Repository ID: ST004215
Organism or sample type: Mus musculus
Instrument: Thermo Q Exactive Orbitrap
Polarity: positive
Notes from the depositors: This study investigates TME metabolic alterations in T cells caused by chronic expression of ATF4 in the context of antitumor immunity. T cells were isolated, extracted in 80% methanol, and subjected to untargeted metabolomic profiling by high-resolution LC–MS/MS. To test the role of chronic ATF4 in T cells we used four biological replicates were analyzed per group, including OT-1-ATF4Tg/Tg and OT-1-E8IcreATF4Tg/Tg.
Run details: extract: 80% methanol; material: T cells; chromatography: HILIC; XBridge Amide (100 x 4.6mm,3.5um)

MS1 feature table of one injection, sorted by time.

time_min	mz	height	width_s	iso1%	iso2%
2.42	319.1659	5.8e4	10	-	-
2.42	241.0492	4.8e4	53	-	-
2.42	228.8126	2.1e4	12	-	-
2.45	181.0283	2.6e5	90	-	-
2.45	165.0508	2.5e5	89	11	-
2.45	233.0781	2.9e4	41	-	-
2.45	203.2229	2.7e4	12	-	-
2.45	277.1043	2.3e4	15	-	-
2.45	213.2070	2.3e4	12	-	-
2.45	223.1437	2.1e4	29	-	-
2.45	225.2070	2.0e4	14	-	-
2.48	114.0549	5.8e4	81	-	-
2.48	183.0914	2.3e4	24	-	-
2.48	132.1265	2.2e4	15	-	-
2.53	132.0969	4.0e5	29	-	-
2.53	132.0849	1.1e5	8	-	-
2.53	158.1539	2.9e4	58	-	-
2.53	237.9786	2.8e4	22	-	-
2.53	125.0838	2.6e4	24	-	-
2.53	180.9872	2.6e4	32	-	-
2.56	198.2087	1.7e5	7	-	-
2.56	118.0820	9.5e4	31	-	-
2.56	132.0887	5.1e4	19	-	-
2.59	225.0717	4.1e4	39	-	-
2.59	222.0047	2.4e4	19	-	-
2.62	81.0469	3.5e4	20	-	-
2.62	167.0483	3.1e4	75	-	-
2.62	140.1067	2.4e4	39	-	-
2.65	497.2787	1.8e5	8	-	-
2.65	551.2087	1.4e5	8	-	-
2.65	535.2346	1.3e5	8	-	-
2.65	591.4026	1.1e5	10	40	-
2.65	606.3905	5.3e4	7	-	-
2.65	146.0922	2.7e4	76	-	-
2.65	315.2385	2.6e4	25	-	-
2.65	159.0764	2.4e4	32	-	-
2.67	533.3499	2.5e5	8	40	-
2.67	658.3255	4.9e4	14	-	-
2.67	188.0917	2.3e4	14	-	-
2.67	241.1544	2.0e4	17	-	-
